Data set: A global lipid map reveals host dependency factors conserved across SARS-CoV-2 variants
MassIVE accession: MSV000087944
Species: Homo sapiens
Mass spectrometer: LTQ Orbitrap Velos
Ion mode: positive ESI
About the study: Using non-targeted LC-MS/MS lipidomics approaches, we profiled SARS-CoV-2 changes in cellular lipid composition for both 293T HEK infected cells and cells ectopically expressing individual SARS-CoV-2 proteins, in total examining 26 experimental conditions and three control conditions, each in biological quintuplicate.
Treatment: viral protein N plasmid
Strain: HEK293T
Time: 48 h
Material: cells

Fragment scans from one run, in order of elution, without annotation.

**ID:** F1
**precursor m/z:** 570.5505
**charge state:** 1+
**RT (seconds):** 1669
               m/z relative abundance
=====================================
          121.1005                 12
          123.1032                 10
          135.1259                 22
          137.1815                  9
          139.1143                  4
          149.1460                 13
          153.1395                  6
          163.1882                  6
          207.2586                  8
          225.2078                100
          283.3114                  4
          299.3023                 27
          328.3604                 26
          496.5396                 21
          514.6680                  4

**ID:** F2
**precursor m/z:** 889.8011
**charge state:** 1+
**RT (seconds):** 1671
               m/z relative abundance
=====================================
          226.1227                  2
          349.2500                  2
          377.4414                  3
          380.4456                  2
          391.3663                  3
          477.3412                  2
          570.3804                  2
          576.5253                  2
          577.4540                  3
          588.6475                  2
          589.6913                  3
          590.5831                  3
          592.5855                  2
          602.8972                  3
          603.7378                  2
          605.5621                  2
          608.8712                  2
          613.7480                  2
          616.5909                  3
          633.6577                 42
          634.5226                 17
          637.3751                  2
          661.7785                  9
          685.3492                  4
          715.8316                  2
          801.6050                  2
          804.8409                  2
          813.7087                  2
          816.7831                  3
          828.8508                  2
          829.7473                 27
          831.7854                  4
          870.7805                  3
          871.8754                  8
          872.8922                 13
          889.8080                100

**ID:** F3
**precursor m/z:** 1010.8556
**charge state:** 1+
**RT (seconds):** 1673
               m/z relative abundance
=====================================
          214.9069                  3
          493.6810                  5
          504.3112                 35
          522.0587                  5
          529.2756                  3
          672.6998                  3
          688.5377                  5
          700.7027                  4
          728.6782                 30
          738.9033                  7
          746.5474                100
          772.7710                  3
          774.6870                 12
          781.7213                  7
          827.8357                 23
          854.8657                  5
          866.8776                  4
          908.0748                  3
          921.8842                  4
          936.4387                  9
          950.8001                 16
          951.8449                 18
          962.5196                  4
          966.8101                 10
          992.3972                 11
          993.0030                 13

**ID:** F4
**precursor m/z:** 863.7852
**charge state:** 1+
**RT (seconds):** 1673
               m/z relative abundance
=====================================
          563.5128                 46
          564.5107                100
          565.1342                  4
          575.5611                 23
          576.5807                 29
          577.7580                  3
          581.6318                  3
          590.5846                  4
          591.6115                 21
          592.5326                 52
          603.6909                  9
          604.5530                 35
          803.7712                  7
          805.5666                  4
          845.9167                 11
          846.8441                 22

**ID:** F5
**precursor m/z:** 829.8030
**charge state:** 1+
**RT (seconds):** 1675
               m/z relative abundance
=====================================
          523.5402                 16
          524.5320                 23
          570.6448                 53
          571.6067                100
          572.5120                  5
          573.5151                  7
          574.5203                  3
          813.8486                  5

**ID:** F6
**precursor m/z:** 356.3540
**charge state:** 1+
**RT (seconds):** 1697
               m/z relative abundance
=====================================
          116.9691                  4
          135.1528                  4
          170.2156                  6
          265.2702                  3
          268.1550                  5
          296.2734                  6
          297.3651                 10
          338.4054                100
          356.3521                 64

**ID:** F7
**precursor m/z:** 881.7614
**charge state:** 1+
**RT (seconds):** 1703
               m/z relative abundance
=====================================
          571.5013                  4
          573.5793                  5
          575.5383                  5
          577.5317                 14
          597.5351                 41
          599.5429                 99
          600.5132                  4
          601.5526                 12
          603.5295                 10
          605.5618                  3
          625.5423                 85
          626.5708                  3
          627.5738                 18
          881.7687                100

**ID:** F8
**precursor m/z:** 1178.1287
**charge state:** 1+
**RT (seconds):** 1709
               m/z relative abundance
=====================================
          130.9041                  5
          131.0155                  4
          131.1269                  1
          840.8324                  1
         1160.1169                  1
         1178.1304                100

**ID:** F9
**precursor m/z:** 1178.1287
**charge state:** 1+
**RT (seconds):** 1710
               m/z relative abundance
=====================================
          840.9905                  5
          841.9966                  2
          914.1915                  1
         1160.3611                  6
         1161.3706                  3
         1162.3485                  2
         1178.1357                100

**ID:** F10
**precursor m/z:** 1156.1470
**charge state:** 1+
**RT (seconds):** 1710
               m/z relative abundance
=====================================
          268.3016                  8
          338.3076                 19
          605.6019                100
          606.6050                 13
         1156.1470                  3

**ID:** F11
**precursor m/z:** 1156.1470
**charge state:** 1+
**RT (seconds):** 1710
               m/z relative abundance
=====================================
          268.3156                  4
          338.3535                 12
          605.7374                100
          606.3713                 30
         1138.2123                  8

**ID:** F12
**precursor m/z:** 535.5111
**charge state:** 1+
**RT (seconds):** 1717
               m/z relative abundance
=====================================
          113.1289                 17
          121.0382                 21
          127.0530                 33
          135.1438                 26
          137.1638                 14
          141.1331                 42
          149.1412                 26
          151.1122                 10
          155.1494                 47
          165.1969                  6
          169.1921                 51
          177.2246                 14
          179.1988                  7
          183.2289                 26
          193.2313                 10
          225.2724                 59
          237.2020                 87
          247.2295                  8
          251.3070                  9
          263.3113                 55
          279.2870                 27
          281.2905                100
          295.2882                 75
          297.3360                  7
          299.2932                 16
          307.3583                 75
          328.2843                  9
          419.3771                  7
          439.5096                  7
          453.3063                 18
          461.4049                 15
          477.3859                  8
          499.5542                 17
          500.3728                 10
          517.3814                 36
          518.4039                 16

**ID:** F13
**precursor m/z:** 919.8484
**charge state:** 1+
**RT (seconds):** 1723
               m/z relative abundance
=====================================
          229.2851                  4
          293.1908                  3
          329.3891                  2
          331.2989                  3
          342.4207                  3
          367.3841                  7
          415.0540                  4
          507.2939                  3
          578.6599                  9
          579.4813                  3
          586.5451                  3
          591.6113                 13
          592.5656                  9
          603.3641                  4
          609.5314                  2
          620.7568                  2
          633.8289                 14
          634.7847                  2
          635.6041                  5
          637.4951                 12
          641.1955                  3
          659.4632                  4
          662.5370                  3
          663.5975                  2
          667.3482                  9
          683.7195                  3
          832.9662                  2
          843.7896                  5
          845.5419                  8
          859.7443                  8
          861.1833                  4
          884.0743                  6
          901.8635                  5
          902.8422                  8
          911.6881                  6
          919.8426                100

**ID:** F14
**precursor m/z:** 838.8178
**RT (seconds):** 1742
               m/z relative abundance
=====================================
          537.7084                 11
          538.5748                 24
          539.5430                 21
          547.1610                  3
          551.4763                 25
          557.5184                  6
          563.5600                 11
          564.4849                 48
          565.5248                100
          566.6545                  4
          578.7363                  5
          579.5975                 15
          583.5434                  9
          585.7053                  7
          655.6108                  3
          753.3475                  4
          756.3596                  6
          761.6296                  9
          771.7603                  4
          778.7974                  6
          779.6063                 17
          780.5856                  7
          791.6130                 17
          821.0096                 13
          821.8723                 21

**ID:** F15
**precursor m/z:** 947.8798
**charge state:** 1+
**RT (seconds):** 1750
               m/z relative abundance
=====================================
          100.0138                 85
          107.0637                 86
          107.9777                 82
          264.1201                 77
          334.0546                 93
          363.9898                 95
          392.6723                 96
          420.4808                100
          448.5123                 85
          506.0620                 88
          535.7115                 99
          673.7858                 90
          784.1288                 86
          933.2532                 94

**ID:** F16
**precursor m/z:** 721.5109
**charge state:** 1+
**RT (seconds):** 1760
               m/z relative abundance
=====================================
          184.0909                 74
          185.0332                 36
          305.2982                 14
          359.3802                 26
          397.3723                 35
          437.2201                 37
          444.9229                 24
          477.3820                 17
          481.4593                 19
          491.0251                 21
          522.5088                 24
          561.5000                 37
          571.3746                 25
          581.6581                 26
          597.6281                 25
          600.9210                 27
          603.4869                 16
          607.4331                 17
          611.7828                 14
          618.5831                 33
          623.7210                 37
          631.2953                 41
          633.6823                 36
          639.5135                 23
          647.6797                 14
          653.3930                 32
          661.6195                 54
          662.8297                 41
          663.6071                100
          664.7610                 14
          678.7427                 23
          693.4395                 26
          696.7175                 17
          702.8621                 43
          703.9072                 48
          704.6935                 17

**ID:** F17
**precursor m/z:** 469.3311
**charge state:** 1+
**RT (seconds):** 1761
               m/z relative abundance
=====================================
          171.1578                  3
          329.2491                100
          387.2892                  6
          409.3981                  6
          411.3483                 15
          452.5555                  6

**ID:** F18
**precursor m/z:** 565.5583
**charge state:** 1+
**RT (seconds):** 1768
               m/z relative abundance
=====================================
          113.1120                 25
          123.1651                 11
          125.1546                 12
          137.1144                 16
          139.0770                  3
          141.1766                 52
          155.1084                 61
          169.1285                 56
          183.2115                 38
          193.2329                  6
          207.2239                  4
          211.2360                 12
          221.1992                  5
          225.1649                 19
          239.2827                 40
          253.2603                 77
          257.2594                 13
          263.3306                 33
          267.3268                 16
          281.2581                100
          291.3054                 67
          297.2778                 98
          298.2892                  3
          299.3192                 11
          307.3354                  5
          308.8014                 27
          310.3608                 12
          313.3756                  6
          325.3864                 25
          327.3921                  9
          505.5570                 10
          537.8560                  3
          546.8862                  5
          547.6313                  8
          548.5204                  8

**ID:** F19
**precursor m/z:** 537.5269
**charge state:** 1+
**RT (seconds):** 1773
               m/z relative abundance
=====================================
           99.1027                 10
          123.1072                  4
          127.0805                 12
          141.1351                 19
          169.1317                 14
          183.1404                  3
          225.2438                 22
          239.2609                 11
          253.2888                  5
          257.1994                  8
          263.3278                 21
          281.2274                100
          282.3056                 10
          297.3361                 20
          299.2547                 19
          469.2436                  4
          477.3791                  4
          479.0604                  6
          504.0761                  5
          519.4029                 22
          520.2128                 19

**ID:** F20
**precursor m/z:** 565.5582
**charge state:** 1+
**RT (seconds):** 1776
               m/z relative abundance
=====================================
          113.0616                  6
          123.1512                  7
          127.0893                 13
          137.1305                  5
          141.1210                 15
          155.1261                 14
          165.1543                  5
          169.0930                 13
          181.2089                  4
          183.1650                 18
          197.1595                  6
          211.2026                  5
          221.1496                  4
          225.2267                 11
          235.2651                  4
          239.2355                 14
          253.2944                 22
          257.2417                  5
          263.3096                  6
          281.3143                 52
          282.3333                 11
          297.2703                 15
          308.2365                  4
          309.3024                100
          310.2718                 13
          325.3716                 13
          327.3790                 11
          483.3157                  7
          505.5253                  8
          507.4895                  5
          519.5416                  3
          547.6549                 23
          548.4714                 10

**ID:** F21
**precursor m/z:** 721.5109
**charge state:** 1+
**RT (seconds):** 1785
               m/z relative abundance
=====================================
          184.1465                100
          185.1449                 22
          317.1464                 12
          366.3608                 27
          383.3364                 14
          397.3810                 85
          435.2355                 15
          437.2994                 83
          443.3480                 17
          447.4737                 18
          457.5450                 14
          465.4124                 45
          466.3942                 20
          483.6735                 14
          522.4001                 13
          551.5591                 12
          555.6876                 18
          592.8229                 24
          595.3807                 36
          597.6867                 57
          603.5024                 15
          618.5230                 13
          633.8317                 19
          636.5428                 83
          637.6943                 15
          639.3344                 60
          653.4229                 16
          661.7778                 49
          663.5785                 45
          677.7076                 28
          679.8840                 31
          685.6074                 15
          686.8966                 23
          702.8047                 35
          703.6242                100
          704.5334                 16

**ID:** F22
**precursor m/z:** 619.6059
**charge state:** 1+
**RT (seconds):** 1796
               m/z relative abundance
=====================================
          135.1765                 19
          151.1862                 18
          183.2287                 19
          197.2184                 39
          211.2042                 14
          225.2378                 18
          237.2293                  7
          280.8326                  8
          289.3407                 23
          291.3417                 45
          307.3308                 37
          309.3390                100
          312.3401                 14
          321.3775                 14
          337.2253                 26
          342.2282                  6
          351.3719                 36
          355.3617                  8
          455.1678                  8
          479.2976                 10
          493.3375                 16
          527.7475                  7
          531.4608                  7
          533.9401                  9
          539.4803                  6
          559.3862                 30
          561.4509                 18
          591.6903                 14
          601.4711                 53
          602.7214                 17

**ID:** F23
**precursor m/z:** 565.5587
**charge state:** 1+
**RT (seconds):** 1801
               m/z relative abundance
=====================================
          123.0461                 30
          127.1231                 68
          137.1489                 18
          141.1141                 45
          151.1216                 10
          155.1326                 89
          165.0966                  9
          169.1662                 93
          207.2033                 14
          221.2093                 19
          225.2444                 30
          227.2082                 10
          252.3120                 16
          257.3123                  9
          297.3169                 97
          299.3259                 69
          307.1634                 14
          308.7843                 44
          310.3880                 47
          312.9055                 12
          325.3861                 27
          379.2531                 13
          390.4135                 15
          423.8465                 12
          425.3359                 13
          426.5138                 12
          453.2682                  9
          463.3238                 11
          480.3562                 14
          483.3824                 28
          497.4777                 23
          505.4504                 34
          529.5961                 25
          547.5586                100
          548.5260                 31
          556.5139                 21

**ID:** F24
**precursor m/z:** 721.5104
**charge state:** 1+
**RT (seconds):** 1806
               m/z relative abundance
=====================================
          178.1037                 17
          184.1494                100
          185.0855                 34
          268.9241                 16
          366.4148                 38
          397.3971                 44
          437.2509                 64
          439.3719                 20
          443.2853                 18
          465.4151                 18
          491.4087                 16
          517.3212                 14
          533.4518                 33
          541.5582                 24
          589.4581                 15
          591.5510                 25
          597.5328                 16
          615.2990                 14
          622.5724                 18
          623.7167                 42
          636.5062                 17
          639.3574                 28
          645.8660                 18
          653.1190                 18
          659.6279                 13
          661.5408                 40
          662.6396                 22
          663.3635                 42
          675.1749                 14
          676.8701                 34
          678.7274                 14
          686.8407                 26
          687.6673                 17
          702.7969                 65
          703.6428                 42
          704.7287                 21

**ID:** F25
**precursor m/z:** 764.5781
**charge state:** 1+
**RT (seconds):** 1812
               m/z relative abundance
=====================================
          184.1730                  7
          189.1580                  5
          204.1806                  5
          301.1628                  7
          385.2875                  8
          457.2504                  8
          478.4434                  6
          507.6041                  7
          509.5366                  5
          518.0549                  6
          519.4328                  6
          615.0662                 10
          619.6147                  6
          638.6483                 10
          646.1288                 13
          647.2103                  9
          649.5260                  7
          663.4064                 14
          666.5657                 10
          667.7747                  5
          675.5983                  6
          678.4102                  7
          679.6914                 17
          681.8738                 14
          683.1493                 25
          703.3030                  7
          704.4128                 35
          706.6717                 18
          721.6074                  6
          726.9410                  5
          727.8743                  5
          728.8923                 11
          745.5645                  6
          746.6082                100
          748.2242                 18
          749.7036                  8

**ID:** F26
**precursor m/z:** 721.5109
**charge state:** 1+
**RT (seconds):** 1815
               m/z relative abundance
=====================================
          184.0642                 45
          313.3202                 11
          335.3252                  8
          367.3890                 11
          433.5189                 14
          437.3339                100
          461.3619                 13
          465.2455                 13
          466.1256                  9
          493.2779                 12
          539.5839                 12
          557.3799                 11
          565.7025                 13
          577.3847                 12
          578.5440                 13
          579.1993                 20
          579.8276                 11
          581.5749                 18
          597.6351                 27
          601.3421                 14
          605.3195                 14
          623.5821                 21
          635.6571                 12
          636.7523                 12
          639.2559                 35
          650.7310                 12
          653.2776                 17
          660.5629                 15
          661.4527                 22
          663.4535                 53
          678.5274                 11
          679.5035                 10
          702.6507                 12
          703.5269                 72
          704.6292                 14
          712.0623                 12

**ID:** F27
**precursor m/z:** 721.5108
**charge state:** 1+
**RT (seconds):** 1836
               m/z relative abundance
=====================================
          184.1388                100
          239.1205                 17
          353.3154                 13
          364.3339                 12
          365.3846                 12
          369.3605                 14
          386.3827                 13
          391.3369                 14
          397.4341                 20
          399.3335                 11
          407.3654                 13
          415.2197                 16
          437.4088                 50
          440.8771                 13
          464.3568                 17
          465.1613                 13
          489.1760                 12
          506.3902                 15
          537.5251                 25
          545.9442                 14
          571.2945                 12
          576.0053                 12
          580.9299                 19
          597.5722                 21
          605.4281                 25
          623.6288                 19
          624.7488                 12
          635.7156                 11
          636.5246                 11
          639.3672                 54
          653.5432                 19
          661.1471                 24
          662.2531                 15
          663.4966                 39
          677.2526                 13
          703.4879                 52

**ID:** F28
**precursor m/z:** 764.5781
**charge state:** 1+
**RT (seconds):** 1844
               m/z relative abundance
=====================================
          291.2844                 16
          362.3245                 10
          478.6896                  9
          485.3407                 23
          493.4878                 14
          496.5238                 11
          505.0929                 11
          508.8309                 15
          537.7339                 12
          579.6918                 10
          612.2628                 11
          613.8408                 24
          615.1667                 16
          616.3548                 11
          621.3767                 12
          622.6182                  9
          623.7357                 38
          624.7014                 13
          652.9292                 12
          662.8139                 18
          663.6596                 25
          674.5945                  9
          678.2321                 10
          679.3710                 17
          682.3782                 34
          696.4518                 24
          697.2498                 11
          701.5797                 44
          704.1609                 32
          705.3159                 29
          706.6369                 35
          720.4382                  8
          721.7375                  9
          746.4518                100
          747.2191                 33
          747.8533                 18

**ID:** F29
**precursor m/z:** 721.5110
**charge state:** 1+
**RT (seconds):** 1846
               m/z relative abundance
=====================================
          184.0842                 38
          241.2300                 11
          260.1737                 15
          269.0900                 16
          311.0411                 14
          345.2327                 14
          397.2928                 77
          400.2478                 11
          419.2250                 14
          437.2084                 45
          449.4305                 10
          465.2675                 32
          468.4503                 13
          504.4904                 16
          541.2306                 13
          547.5971                 14
          557.0806                 14
          579.2835                 12
          581.2736                 73
          597.4479                 29
          603.2491                 29
          605.2701                 10
          623.2359                 12
          623.8595                 14
          632.5590                 21
          636.5061                 36
          639.1757                 63
          645.5270                 12
          653.2175                 49
          661.4993                 54
          663.4421                100
          677.5011                 13
          678.4461                 15
          701.1415                 16
          703.5682                 52
          704.6483                 37

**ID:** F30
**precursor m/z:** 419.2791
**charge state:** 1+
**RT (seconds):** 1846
               m/z relative abundance
=====================================
          127.0459                 15
          141.1405                  4
          149.0011                  6
          179.2053                  4
          187.0416                  3
          254.9821                 83
          268.0067                  5
          269.0013                100
          275.1628                 11
          286.8183                  3
          293.1427                 16
          301.1142                  5
          337.1307                 10
          345.2465                  4
          351.0270                 16
          353.2230                  4
          358.3592                  4
          359.1790                  4
          361.2636                  5
          378.4155                  4
          401.3296                 15
          402.3947                  8

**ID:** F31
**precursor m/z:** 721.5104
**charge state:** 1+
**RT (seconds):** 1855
               m/z relative abundance
=====================================
          184.1012                100
          184.9199                 27
          311.1338                 14
          329.2115                 14
          357.2245                 23
          367.3825                 18
          369.2267                 16
          382.3391                 20
          394.3840                 19
          397.2701                 18
          437.2336                 93
          443.2403                 27
          453.2700                 24
          465.3257                 17
          474.4747                 17
          501.5650                 17
          533.4899                 27
          553.1329                 17
          561.5339                 15
          570.9902                 16
          578.3732                 24
          581.2242                 42
          585.1688                 20
          591.2059                 18
          597.4515                 38
          601.2977                 44
          602.2983                 26
          636.4135                 44
          637.5746                 33
          639.2879                 99
          653.1361                 21
          661.1103                 78
          663.4464                 68
          676.8294                 31
          702.7210                 47
          703.7878                 47

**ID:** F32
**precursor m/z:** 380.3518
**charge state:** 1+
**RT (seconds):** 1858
               m/z relative abundance
=====================================
          147.9828                  9
          167.0865                 26
          173.1259                 15
          179.1415                 17
          216.9329                 11
          230.1781                 10
          230.9979                 11
          241.0591                 19
          242.1833                 24
          244.8093                 29
          255.1208                 10
          260.0836                 11
          261.1353                 12
          263.1619                 32
          266.9767                 14
          283.3044                 13
          298.2822                 38
          299.0485                 55
          306.2635                 23
          312.0668                 46
          317.2083                 14
          318.1661                 12
          320.2383                 41
          321.1302                 30
          322.1830                 44
          323.1058                 23
          327.1815                 11
          334.2925                 36
          336.3980                 31
          337.8966                 22
          344.3833                 62
          345.2963                 12
          352.4225                 26
          363.3635                100
          371.2828                 27
          375.3695                 39

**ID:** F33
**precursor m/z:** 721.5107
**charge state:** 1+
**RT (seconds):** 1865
               m/z relative abundance
=====================================
          184.0543                 56
          185.0954                 18
          269.2566                 10
          292.3506                 10
          366.4084                 31
          385.1438                 15
          397.3285                 39
          415.4162                 16
          437.3690                 46
          438.3696                 10
          439.2238                 13
          460.6696                 11
          465.2596                 25
          491.4290                 21
          522.4759                 12
          541.4033                 15
          553.7401                 10
          554.3484                 29
          556.9897                 34
          570.2400                 18
          571.3160                 36
          575.7526                 11
          581.4001                 17
          595.1487                 13
          597.7339                 13
          601.5681                 27
          623.4664                 13
          638.2617                 16
          639.3256                 34
          653.2057                 37
          653.8327                 10
          661.5319                 45
          663.5558                 67
          675.7651                 15
          702.8022                 12
          703.4990                100

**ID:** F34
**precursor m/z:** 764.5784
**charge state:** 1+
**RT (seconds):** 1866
               m/z relative abundance
=====================================
          379.3535                 16
          385.3106                  9
          432.0165                  7
          444.4133                  9
          474.5523                  7
          478.4655                  7
          480.7477                 10
          517.0117                  8
          556.2108                  6
          561.4240                  9
          571.0950                 10
          591.4317                  6
          600.1616                 10
          614.4124                 16
          622.3768                 22
          623.6130                 21
          625.0698                 17
          648.5496                  6
          649.1543                  9
          654.7563                  6
          663.5560                 17
          678.9976                  7
          679.6598                 11
          682.4028                 21
          683.3751                 11
          696.5850                  8
          704.3600                 20
          705.9590                 24
          716.5707                  6
          719.9735                  8
          722.6070                  7
          729.5778                  8
          730.9318                 14
          745.6904                 25
          746.6559                100
          747.4785                 37

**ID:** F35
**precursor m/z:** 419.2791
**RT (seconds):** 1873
               m/z relative abundance
=====================================
          127.1447                  7
          148.9974                 15
          255.0242                 65
          265.2217                  5
          268.9705                100
          275.2112                 14
          293.1515                  9
          301.2276                  7
          331.2439                  3
          334.1772                  5
          337.2001                 17
          351.1139                 13
          356.3949                  6
          359.4149                 11
          361.2449                  5
          363.3694                  5
          383.4080                  4
          401.3221                 17
          402.3752                  6

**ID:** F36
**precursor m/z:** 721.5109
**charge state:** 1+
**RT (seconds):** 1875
               m/z relative abundance
=====================================
          184.1295                 29
          265.2136                 13
          330.2430                 11
          335.2297                 22
          365.2798                 20
          366.3886                 14
          374.3613                 12
          384.3725                 14
          397.3710                 44
          407.2158                 12
          437.2390                 54
          438.3581                 11
          449.3757                 17
          557.2928                 11
          577.4904                 11
          579.3076                 17
          581.3449                 12
          588.6528                 13
          597.4423                 38
          603.4706                 25
          623.5429                 22
          631.6392                 23
          636.3108                 48
          637.4833                 13
          639.1460                100
          639.8273                 18
          647.5678                 34
          653.0173                 32
          661.4527                 62
          662.3994                 14
          663.4101                 45
          676.7842                 12
          691.6759                 21
          703.8494                 28
          704.5640                 35
          706.9417                 11

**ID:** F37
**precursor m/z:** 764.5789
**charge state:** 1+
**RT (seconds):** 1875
               m/z relative abundance
=====================================
          331.7607                  5
          340.4102                  5
          491.4767                  5
          518.9517                 10
          521.5569                  6
          567.4972                  6
          589.7316                  6
          600.2751                 14
          613.2615                  6
          619.5859                  8
          620.6059                 13
          621.9854                 13
          624.4007                  9
          632.5808                  7
          647.3811                  5
          662.3045                  6
          663.5512                  9
          678.8362                  6
          679.7489                  7
          681.4255                 10
          682.1945                 25
          683.0977                 13
          694.8665                  6
          696.2150                 25
          696.8943                  7
          704.6140                 18
          705.7474                 10
          706.5966                 25
          720.0763                  7
          728.5298                  6
          729.5659                 20
          730.6213                  8
          734.2803                  7
          745.7018                  9
          746.5816                100
          747.6346                  6

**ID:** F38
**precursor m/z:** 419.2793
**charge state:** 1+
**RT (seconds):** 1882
               m/z relative abundance
=====================================
          127.0892                 10
          149.0838                 13
          255.0122                 90
          267.9854                  7
          269.0060                100
          275.0470                 12
          293.1808                 11
          336.4097                 13
          337.2801                 13
          345.3330                  4
          359.2535                  8
          361.2991                  7
          363.2502                  8
          401.4572                 17
          402.4146                  7
          409.1793                  3

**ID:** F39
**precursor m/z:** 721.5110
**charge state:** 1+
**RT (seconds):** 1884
               m/z relative abundance
=====================================
          184.1537                 60
          366.2757                 44
          397.3294                 80
          411.8208                 22
          437.2383                 95
          443.3782                 22
          457.3835                 21
          465.2545                 29
          483.6606                 20
          509.3892                 32
          513.3010                 24
          517.3593                 30
          533.4349                 17
          539.4707                 20
          540.8654                 20
          557.3204                 28
          571.3167                 33
          579.9394                 20
          581.6490                100
          585.5878                 28
          595.3136                 35
          605.4199                 19
          607.6774                 20
          623.4876                 20
          636.4129                 26
          638.8162                 62
          639.5176                 91
          647.6733                 20
          653.3250                 23
          660.7138                 33
          661.5086                 36
          663.4510                 88
          677.6204                 25
          686.9223                 48
          702.9350                 29
          703.6462                 64

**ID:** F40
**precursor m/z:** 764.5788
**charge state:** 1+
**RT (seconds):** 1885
               m/z relative abundance
=====================================
          318.1823                  7
          385.1483                  8
          418.2158                  8
          467.2953                  8
          499.5532                 14
          514.4579                 11
          521.3884                 11
          543.7164                  8
          547.5450                  8
          567.3247                  9
          574.5239                 11
          605.7506                  9
          613.9517                 17
          614.9240                 18
          627.9176                  8
          638.2381                 11
          640.6694                 17
          648.2968                 17
          676.6418                 12
          679.3600                 38
          682.1691                 37
          683.0129                  8
          695.1289                 11
          696.2325                 22
          697.2217                 23
          701.6464                 16
          703.3679                 27
          704.5045                 29
          705.1740                 16
          706.5723                 27
          720.3215                  7
          729.4796                 10
          745.7237                 41
          746.6868                100
          747.5374                  8
          756.3327                  9
